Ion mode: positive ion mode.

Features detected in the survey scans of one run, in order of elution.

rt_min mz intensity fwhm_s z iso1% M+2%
11.68 546.369 5.0e1 4 - - -
11.68 568.242 3.9e1 5 - - -
11.68 560.375 2.0e1 4 - - -
11.68 145.973 1.5e1 5 - - -
11.68 1103.738 1.2e1 5 - - -
11.69 529.251 8.0e1 5 - - -
11.70 527.244 8.9e1 8 - - -
11.70 471.234 3.7e1 5 - - -
11.70 530.274 2.7e1 4 - - -
11.70 114.076 1.4e1 3 - - -
11.70 600.176 1.3e1 4 - - -
11.70 280.238 3.1e1 3 - - -
11.71 113.967 5.7e1 11 - - -
11.71 130.965 3.8e1 5 - - -
11.71 169.996 1.2e1 6 - - -
11.75 454.294 3.4e1 5 - - -
11.75 284.903 5.1e0 4 - - -
11.75 660.124 7.1e0 3 - - -
11.76 333.145 8.5e0 4 - - -
11.77 158.966 7.9e1 4 - - -
11.77 130.972 3.4e1 6 - - -
11.78 115.967 3.4e1 11 - - -
11.79 529.261 7.8e1 12 - - -
11.80 279.237 1.0e2 4 - - -
11.80 489.252 3.9e1 6 - - -
11.80 559.155 2.6e1 3 - - -
11.80 137.966 1.0e1 6 - - -
11.81 496.339 9.1e1 4 - - -
11.81 542.434 1.6e1 2 - - -
11.81 596.270 1.1e1 5 - - -
11.82 633.197 1.9e1 7 - - -
11.82 508.296 1.7e1 4 - - -
11.83 117.959 1.5e1 9 - - -
11.84 279.240 8.7e1 4 - - -
11.84 139.992 6.8e1 16 - - -
11.85 100.013 1.5e1 7 - - -
11.85 138.984 1.4e1 3 - - -
11.85 169.972 1.1e1 6 - - -
11.87 113.964 5.3e1 5 - - -
11.87 126.965 9.1e0 5 - - -
11.87 172.964 8.1e0 4 - - -
11.88 130.968 2.7e1 4 - - -
11.88 100.009 1.2e1 4 - - -
11.88 974.469 4.1e0 5 - - -
11.89 143.962 4.1e1 2 - - -
11.90 579.289 9.8e1 7 - - -
11.91 598.300 2.7e1 6 - - -
11.91 101.500 4.5e0 4 - - -
11.91 459.360 1.9e1 5 - - -
11.91 101.073 1.8e1 6 - - -
11.92 496.349 9.8e1 11 - - -
11.92 275.875 6.6e0 4 - - -
11.93 130.004 3.0e0 4 - - -
11.94 572.445 5.8e1 7 - - -
11.94 291.893 7.1e0 4 - - -
11.95 597.310 8.1e1 8 - - -
11.95 165.993 2.5e1 3 - - -
11.96 371.280 2.7e1 3 - - -
11.96 101.506 7.8e0 11 - - -
11.97 586.451 1.0e1 8 - - -
11.97 139.991 7.8e1 28 - - -
11.97 143.968 4.6e1 10 - - -
11.98 184.994 5.9e1 6 - - -
11.98 534.356 1.8e1 5 - - -
11.98 178.997 1.1e1 7 - - -
11.99 467.356 4.3e1 5 - - -
11.99 498.414 3.8e1 5 - - -
12.00 338.285 3.5e1 4 - - -
12.00 126.973 1.7e1 5 - - -
12.01 380.325 5.6e1 4 - - -
12.01 101.962 5.1e0 3 - - -
12.02 223.995 2.8e1 13 - - -
12.02 616.457 2.6e1 3 - - -
12.02 619.298 5.0e1 4 - - -
12.02 503.358 3.7e1 3 - - -
12.02 112.523 2.4e1 6 - - -
12.02 108.959 1.0e1 6 - - -
12.03 597.316 7.6e1 5 - - -
12.03 141.986 4.6e1 4 - - -
12.04 489.342 9.4e1 6 - - -
12.04 291.260 7.3e1 11 - - -
12.04 398.327 1.2e1 4 - - -
12.05 115.969 3.8e1 10 - - -
12.05 163.995 9.1e0 4 - - -
12.06 260.893 7.1e0 3 - - -
12.06 108.019 7.1e0 3 - - -
12.07 156.990 1.9e1 3 - - -
12.07 107.067 6.7e0 3 - - -
12.08 358.271 8.1e1 5 - - -
12.08 184.992 6.0e1 4 - - -
12.08 322.298 3.7e1 4 - - -
12.08 258.914 1.7e1 5 - - -
12.08 110.962 6.1e0 5 - - -
12.08 455.290 8.2e1 5 - - -
12.08 367.388 8.7e0 6 - - -
12.09 366.333 9.7e1 5 - - -
12.09 111.523 4.6e1 27 - - -
12.09 165.991 3.4e1 17 - - -
12.10 415.305 1.0e2 10 - - -
12.10 402.298 9.5e1 9 - - -
12.10 423.332 8.3e1 7 - - -
12.10 460.320 1.0e1 4 - - -
12.11 111.979 2.3e1 15 - - -
12.11 350.315 1.7e1 5 - - -
12.12 459.336 5.3e1 8 - - -
12.12 352.300 3.6e1 8 - - -
12.13 113.967 5.7e1 35 - - -
12.13 261.232 3.0e1 4 - - -
12.13 125.960 1.6e1 5 - - -
12.13 113.016 2.6e1 9 - - -
12.14 115.965 2.8e1 9 - - -
12.14 416.328 2.4e1 5 - - -
12.14 519.325 1.4e1 6 - - -
12.14 125.984 1.1e1 4 - - -
12.16 112.517 2.9e1 6 - - -
12.17 305.266 2.2e1 3 - - -
12.17 275.629 1.3e1 4 - - -
12.17 163.989 9.1e0 4 - - -
12.18 433.239 5.6e1 7 - - -
12.19 139.994 6.7e1 5 - - -
12.19 371.281 1.0e2 9 - - -
12.19 349.301 4.7e1 8 - - -
12.19 128.956 3.1e1 6 - - -
12.20 449.289 3.3e1 3 - - -
12.20 101.511 1.3e1 4 - - -
12.21 327.257 7.5e1 9 - - -
12.21 141.966 6.9e1 4 - - -
12.21 427.301 1.3e1 3 - - -
12.22 493.309 2.8e1 4 - - -
12.22 101.002 6.1e0 5 - - -
12.23 523.353 1.0e2 10 - - -
12.23 154.974 4.3e1 3 - - -
12.23 524.349 3.5e1 3 - - -
12.23 596.273 1.5e1 5 - - -
12.24 113.021 2.9e1 5 - - -
12.24 241.895 2.9e1 4 - - -
12.24 171.996 8.1e0 3 - - -
12.24 158.966 5.9e1 3 - - -
12.24 108.022 7.1e0 5 - - -
12.25 433.245 3.2e1 6 - - -
12.26 112.521 2.3e1 3 - - -
12.26 112.964 9.8e0 3 - - -
12.26 355.274 7.1e0 4 - - -
12.26 146.994 5.1e0 3 - - -
12.26 520.338 5.1e0 2 - - -
12.27 100.509 5.2e1 7 - - -
12.27 114.074 9.1e0 4 - - -
12.27 400.325 7.1e0 4 - - -
12.28 449.276 2.5e1 6 - - -
12.28 486.127 6.1e0 4 - - -
12.28 524.644 6.1e0 4 - - -
12.29 111.520 4.5e1 4 - - -
12.29 459.339 1.8e1 4 - - -
12.29 153.957 1.4e1 3 - - -
12.30 154.976 5.3e1 2 - - -
12.30 305.275 1.3e1 3 - - -
12.30 102.510 8.5e0 4 - - -
12.31 141.001 3.7e1 7 - - -
12.31 117.965 1.8e1 7 - - -
12.31 139.028 1.0e1 8 - - -
12.32 124.977 9.1e0 5 - - -
12.33 143.966 5.5e1 7 - - -
12.33 223.990 3.5e1 5 - - -
12.34 195.995 1.4e1 7 - - -
12.34 101.507 9.1e0 3 - - -
12.35 108.969 1.5e1 6 - - -
12.35 166.982 1.1e1 5 - - -
12.35 156.002 4.2e0 4 - - -
12.35 128.959 2.6e1 5 - - -
12.35 108.961 1.3e1 3 - - -
12.35 158.010 6.1e0 8 - - -
12.36 100.957 7.1e0 5 - - -
12.36 583.435 6.1e0 4 - - -
12.37 117.959 1.4e1 5 - - -
12.37 113.518 6.1e0 4 - - -
12.38 110.520 1.0e1 5 - - -
12.39 600.469 1.9e1 5 - - -
12.40 137.970 2.1e1 3 - - -
12.41 165.989 3.1e1 2 - - -
12.41 337.277 1.2e1 3 - - -
12.41 433.238 2.2e1 7 - - -
12.42 196.003 1.8e1 7 - - -
12.43 114.081 1.0e1 3 - - -
12.43 513.397 6.1e0 3 - - -
12.44 124.977 5.1e0 5 - - -
12.45 100.952 9.3e0 5 - - -
12.46 340.368 2.6e1 6 - - -
12.46 182.975 6.5e1 6 - - -
12.46 579.287 5.2e1 4 - - -
12.46 108.966 9.3e0 4 - - -
12.46 114.073 7.1e0 5 - - -
12.47 480.317 4.0e1 10 - - -
12.47 110.518 7.1e0 5 - - -
12.48 115.968 4.2e1 11 - - -
12.48 512.417 3.3e1 3 - - -
12.49 180.002 7.1e0 6 - - -
12.49 146.983 7.1e0 5 - - -
12.49 266.913 5.1e0 6 - - -
12.50 100.510 6.1e1 20 - - -
12.50 185.989 8.1e0 8 - - -
12.51 556.448 3.3e1 9 - - -
12.51 102.029 8.1e0 4 - - -
12.51 109.525 7.2e0 6 - - -
12.52 186.972 6.3e1 6 - - -
12.52 165.992 4.3e1 4 - - -
12.52 653.224 7.1e0 4 - - -
12.52 101.016 5.1e0 4 - - -
12.52 117.959 1.2e1 5 - - -
12.54 111.521 5.2e1 13 - - -
12.54 149.031 2.7e1 4 - - -
12.54 125.971 2.1e1 2 - - -
12.54 580.291 1.2e1 4 - - -
12.54 112.964 7.6e0 5 - - -
12.54 102.090 6.1e0 4 - - -
12.55 139.994 7.6e1 10 - - -
12.55 340.358 2.6e1 4 - - -
12.57 187.993 5.1e0 3 - - -
12.57 141.968 1.0e2 4 - - -
12.57 110.970 1.1e1 5 - - -
12.57 114.072 8.1e0 4 - - -
12.58 518.381 2.2e1 5 - - -
12.58 149.992 1.4e1 5 - - -
12.58 101.506 1.3e1 6 - - -
12.59 182.972 7.2e1 9 - - -
12.59 111.524 4.6e1 2 - - -
12.60 147.945 8.1e0 5 - - -
12.61 517.375 5.1e1 9 - - -
12.61 151.981 6.1e0 3 - - -
12.62 579.289 5.0e1 6 - - -
12.63 110.020 5.8e1 67 - - -
12.63 156.965 7.1e0 4 - - -
12.63 536.514 5.1e0 3 - - -
12.64 512.423 4.8e1 9 - - -
12.64 172.979 9.1e0 7 - - -
12.65 561.413 1.6e1 4 - - -
12.66 473.346 7.9e1 2 - - -
12.66 184.987 6.4e1 5 - - -
12.66 149.990 1.8e1 6 - - -
12.67 165.990 4.4e1 5 - - -
12.67 100.010 1.4e1 3 - - -
12.68 239.901 6.1e0 3 - - -
12.68 158.967 5.6e1 3 - - -
12.68 243.881 1.7e1 4 - - -
12.68 114.074 8.3e0 4 - - -
12.69 113.968 6.0e1 12 - - -
12.69 154.974 5.5e1 4 - - -
12.69 517.381 3.7e1 5 - - -
12.69 151.980 1.0e1 4 - - -
12.69 109.524 9.0e0 3 - - -
12.70 101.077 1.3e1 4 - - -
12.71 126.973 1.7e1 5 - - -
12.72 429.327 9.6e1 5 - - -
12.72 125.965 2.4e1 6 - - -
12.72 117.966 1.4e1 4 - - -
12.74 111.520 6.4e1 11 - - -
12.74 158.970 5.6e1 5 - - -
12.74 145.959 2.6e1 12 - - -
12.74 163.994 1.1e1 3 - - -
12.76 529.248 1.0e1 5 - - -
12.77 154.978 6.1e1 4 - - -
12.77 297.869 3.0e0 5 - - -
12.78 108.028 7.1e0 6 - - -
12.79 165.986 4.4e1 7 - - -
12.79 128.953 3.2e1 10 - - -
12.79 473.347 5.9e1 3 - - -
12.79 186.978 5.2e1 4 - - -
12.79 424.365 3.4e1 3 - - -
12.79 130.964 1.5e1 4 - - -
12.79 101.005 1.1e1 5 - - -
12.81 100.013 1.5e1 5 - - -
12.82 100.510 6.7e1 8 - - -
12.82 153.956 6.9e0 3 - - -
12.83 385.299 9.7e1 8 - - -
12.83 143.966 5.9e1 10 - - -
12.83 430.315 3.3e1 6 - - -
12.83 556.420 1.0e1 7 - - -
12.84 142.990 1.8e1 3 - - -
12.84 114.971 5.1e0 4 - - -
12.84 576.540 5.1e0 4 - - -
12.84 592.600 5.1e0 4 - - -
12.85 165.993 4.7e1 8 - - -
12.85 282.914 8.4e0 4 - - -
12.85 179.018 8.1e0 7 - - -
12.85 182.971 8.3e1 8 - - -
12.85 178.984 1.0e1 6 - - -
12.86 100.016 2.0e1 9 - - -
12.87 149.989 1.6e1 3 - - -
12.88 114.077 8.1e0 5 - - -
12.89 184.991 6.7e1 6 - - -
12.89 154.976 5.7e1 6 - - -
12.89 564.555 5.1e0 3 - - -
12.89 190.986 3.0e0 6 - - -
12.90 196.002 1.9e1 5 - - -
12.90 114.968 6.1e0 3 - - -
12.91 141.970 9.4e1 7 - - -
12.91 137.970 2.9e1 20 - - -
12.91 244.888 9.2e0 4 - - -
12.91 394.328 6.1e0 4 - - -
12.92 154.979 6.0e1 7 - - -
12.92 146.977 7.1e0 4 - - -
12.93 112.520 3.0e1 3 - - -
12.93 243.892 2.4e1 6 - - -
12.93 101.070 2.1e1 4 - - -
12.93 130.970 1.8e1 6 - - -
12.93 101.009 1.2e1 6 - - -
12.93 149.950 6.8e0 6 - - -
12.95 117.964 1.7e1 5 - - -
12.95 146.992 6.8e0 4 - - -
12.96 183.968 1.5e1 7 - - -
12.96 112.967 1.4e1 4 - - -
12.96 284.900 9.1e0 5 - - -
12.96 114.081 7.1e0 5 - - -
12.96 161.971 4.1e0 3 - - -
12.96 751.464 2.7e0 5 - - -
12.96 158.969 5.6e1 4 - - -
12.96 115.968 3.7e1 14 - - -
12.96 464.240 8.1e0 4 - - -
12.97 385.299 7.2e1 6 - - -
12.97 165.992 3.2e1 4 - - -
12.97 100.010 2.0e1 8 - - -
12.97 549.402 2.0e1 4 - - -
12.97 108.965 1.4e1 4 - - -
12.98 108.025 1.3e1 3 - - -
12.98 342.272 1.2e1 5 - - -
12.98 101.013 1.2e1 5 - - -
12.98 113.513 5.1e0 7 - - -
13.00 813.474 6.1e0 3 - - -
13.01 113.962 4.4e1 4 - - -
13.01 340.360 3.2e1 6 - - -
13.01 927.406 8.1e0 3 - - -
13.01 169.998 8.1e0 4 - - -
13.02 184.990 7.0e1 12 - - -
13.02 425.346 7.4e0 5 - - -
13.03 140.996 3.7e1 5 - - -
13.04 113.018 3.6e1 19 - - -
13.05 143.963 6.0e1 4 - - -
13.05 385.292 5.5e1 5 - - -
13.05 154.976 5.2e1 4 - - -
13.05 130.970 1.4e1 7 - - -
13.05 160.989 6.1e0 5 - - -
13.05 727.442 6.1e0 6 - - -
13.06 111.523 5.9e1 13 - - -
13.06 186.981 4.9e1 7 - - -
13.06 465.726 2.9e1 4 - - -
13.06 101.961 7.1e0 4 - - -
13.06 110.020 5.2e1 42 - - -
13.06 113.969 4.7e1 15 - - -
13.06 241.889 3.2e1 3 - - -
13.06 256.915 1.4e1 6 - - -
13.06 159.972 8.3e0 6 - - -
13.07 223.995 6.3e1 4 - - -
13.07 566.579 1.1e1 6 - - -
13.08 531.410 1.0e2 5 - - -
13.08 145.962 3.1e1 7 - - -
13.08 124.963 1.1e1 5 - - -
13.08 969.444 5.1e0 3 - - -
13.09 712.474 2.1e1 4 - - -
13.09 224.996 1.9e1 4 - - -
13.12 184.994 7.4e1 17 - - -
13.12 154.975 5.3e1 6 - - -
13.12 465.716 2.2e1 5 - - -
13.12 100.014 1.9e1 11 - - -
13.12 112.968 1.1e1 6 - - -
13.12 101.014 7.1e0 4 - - -
13.13 158.961 3.2e1 5 - - -
13.13 100.010 1.9e1 4 - - -
13.13 548.505 7.4e0 5 - - -
13.13 619.443 7.1e0 6 - - -
13.13 200.993 4.1e0 4 - - -
13.14 113.014 3.1e1 8 - - -
13.14 111.972 1.0e1 4 - - -
13.16 182.971 8.4e1 14 - - -
13.16 165.992 4.2e1 3 - - -
13.17 117.954 1.1e1 6 - - -
13.17 282.920 7.1e0 4 - - -
13.17 111.524 5.7e1 10 - - -
13.17 113.021 3.3e1 4 - - -
13.17 149.950 9.1e0 3 - - -
13.18 158.969 4.7e1 7 - - -
13.18 142.991 1.8e1 6 - - -
13.19 100.510 7.0e1 42 - - -
13.19 527.432 5.1e0 4 - - -
13.20 154.968 4.9e1 5 - - -
13.20 112.517 3.3e1 6 - - -
13.20 551.349 1.0e1 3 - - -
13.20 160.980 7.1e0 6 - - -
13.21 114.080 6.7e0 4 - - -
13.21 604.579 5.1e0 5 - - -
13.22 100.956 1.1e1 4 - - -
13.23 115.968 3.6e1 7 - - -
13.23 101.009 1.0e1 16 - - -
13.23 153.970 1.0e1 3 - - -
13.23 487.363 2.5e1 7 - - -
13.24 126.980 1.2e1 6 - - -
13.25 124.963 1.3e1 6 - - -
13.26 141.957 6.1e1 7 - - -
13.27 184.991 8.6e1 4 - - -
13.27 195.995 2.0e1 5 - - -
13.27 111.977 1.3e1 8 - - -
13.28 101.510 1.5e1 11 - - -
